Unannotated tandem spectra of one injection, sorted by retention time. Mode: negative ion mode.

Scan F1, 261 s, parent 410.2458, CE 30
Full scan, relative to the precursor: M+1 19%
strong (>30%): 59.014
medium (5-30%): 176.094

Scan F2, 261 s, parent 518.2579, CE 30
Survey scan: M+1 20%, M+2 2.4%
strong (>30%): 518.257 488.243
medium (5-30%): 456.268 171.072 431.232
weak (<5%): 186.055 500.256 269.116 186.128 228.110 316.163 114.055 201.094 186.121 228.101

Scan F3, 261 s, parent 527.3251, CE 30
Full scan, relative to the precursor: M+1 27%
strong (>30%): 176.092 59.014
weak (<5%): 102.057 58.835

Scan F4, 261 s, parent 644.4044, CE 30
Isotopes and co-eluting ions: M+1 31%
strong (>30%): 176.092
medium (5-30%): 59.014

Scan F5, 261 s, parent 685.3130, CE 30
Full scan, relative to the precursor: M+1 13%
strong (>30%): 216.999
weak (<5%): 59.013

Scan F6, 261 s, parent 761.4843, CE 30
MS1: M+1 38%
strong (>30%): 176.092
medium (5-30%): 293.170
weak (<5%): 59.014

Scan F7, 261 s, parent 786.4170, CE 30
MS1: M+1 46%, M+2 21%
strong (>30%): 201.022
medium (5-30%): 318.101 293.179
weak (<5%): 176.092

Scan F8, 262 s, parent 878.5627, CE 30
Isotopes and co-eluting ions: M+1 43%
strong (>30%): 176.092 293.170
medium (5-30%): 527.328 410.247
weak (<5%): 59.015

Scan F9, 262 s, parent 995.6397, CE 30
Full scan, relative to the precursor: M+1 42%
strong (>30%): 527.327 293.170 176.092
medium (5-30%): 644.407 410.246
weak (<5%): 761.488 644.439 59.016

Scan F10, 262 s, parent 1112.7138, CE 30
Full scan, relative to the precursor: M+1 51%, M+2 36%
strong (>30%): 527.327 644.404 761.480
medium (5-30%): 293.173 176.092 410.247 878.569
weak (<5%): 878.532 644.477 644.511

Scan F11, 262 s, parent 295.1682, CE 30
strong (>30%): 60.994
medium (5-30%): 59.018 60.020

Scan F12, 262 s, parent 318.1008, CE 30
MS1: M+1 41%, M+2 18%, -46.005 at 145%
strong (>30%): 59.014 201.023
medium (5-30%): 157.036
weak (<5%): 130.092

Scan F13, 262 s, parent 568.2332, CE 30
strong (>30%): 217.000

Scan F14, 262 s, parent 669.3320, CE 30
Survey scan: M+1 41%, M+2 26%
strong (>30%): 201.025 669.325
medium (5-30%): 318.120

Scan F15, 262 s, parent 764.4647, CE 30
strong (>30%): 178.068 179.064 177.095 295.146
medium (5-30%): 61.986 176.089 178.096 60.995

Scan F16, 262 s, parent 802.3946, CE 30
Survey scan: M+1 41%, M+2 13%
strong (>30%): 217.001
medium (5-30%): 334.073

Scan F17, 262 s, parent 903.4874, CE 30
strong (>30%): 201.023 318.102
medium (5-30%): 435.193 435.167

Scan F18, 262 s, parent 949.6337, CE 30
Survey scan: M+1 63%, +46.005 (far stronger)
strong (>30%): 247.168
medium (5-30%): 130.091 364.252

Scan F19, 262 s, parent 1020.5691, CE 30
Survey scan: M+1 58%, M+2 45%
strong (>30%): 318.103 552.265 669.341 435.187
medium (5-30%): 201.024 318.125

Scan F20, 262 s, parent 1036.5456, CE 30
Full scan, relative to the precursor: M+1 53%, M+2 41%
strong (>30%): 568.243 334.080 217.003 685.311 451.158
medium (5-30%): 841.022 839.493 451.134 685.332 334.100

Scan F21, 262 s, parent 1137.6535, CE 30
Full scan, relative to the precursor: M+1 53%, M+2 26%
strong (>30%): 669.335 552.250 435.181
medium (5-30%): 201.025 552.275 318.104 786.443 318.096
weak (<5%): 786.399

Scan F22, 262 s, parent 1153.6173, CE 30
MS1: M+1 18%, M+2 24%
strong (>30%): 685.324 685.298 802.415 568.240 568.228
medium (5-30%): 334.086 217.004 568.251 451.155

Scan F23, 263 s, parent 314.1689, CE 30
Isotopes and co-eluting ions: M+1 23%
strong (>30%): 227.141 183.146 130.083

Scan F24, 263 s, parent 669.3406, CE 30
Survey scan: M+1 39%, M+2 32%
strong (>30%): 201.022

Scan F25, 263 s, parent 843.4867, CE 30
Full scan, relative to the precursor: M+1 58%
strong (>30%): 141.016 258.091
medium (5-30%): 258.106

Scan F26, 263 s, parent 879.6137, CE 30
strong (>30%): 176.091 293.170
medium (5-30%): 177.094 294.169 410.249
weak (<5%): 411.257 528.331 528.357 59.015 527.342

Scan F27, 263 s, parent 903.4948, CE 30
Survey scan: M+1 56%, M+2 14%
strong (>30%): 318.105 201.025
weak (<5%): 435.161 435.188 176.099 552.257

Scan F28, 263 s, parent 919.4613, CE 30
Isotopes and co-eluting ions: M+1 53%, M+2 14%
strong (>30%): 217.003 334.081
medium (5-30%): 451.170 451.145 568.240

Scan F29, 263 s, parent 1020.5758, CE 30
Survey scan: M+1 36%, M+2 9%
strong (>30%): 318.097 552.256 201.025 435.185
medium (5-30%): 669.319 669.302 668.177 318.148 318.129
weak (<5%): 669.367

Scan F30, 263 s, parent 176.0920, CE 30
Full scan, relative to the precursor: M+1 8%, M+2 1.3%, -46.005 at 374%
strong (>30%): 59.016

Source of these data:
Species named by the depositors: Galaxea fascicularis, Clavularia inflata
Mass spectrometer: ABI Sciex 6600 TripleTOF
Preparation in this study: Frozen holobiont ground, extracted with methanol/acetonitrile/water (2:2:1), dried, reconstituted in acetonitrile/water; HILIC (BEH Amide) LC-MS/MS on TripleTOF 6600, IDA, positive and negative modes.
Treatment: heat stress (33 °C)
Time: 72 h
Material: whole coral holobiont
Method: HILIC, negative mode
Dataset: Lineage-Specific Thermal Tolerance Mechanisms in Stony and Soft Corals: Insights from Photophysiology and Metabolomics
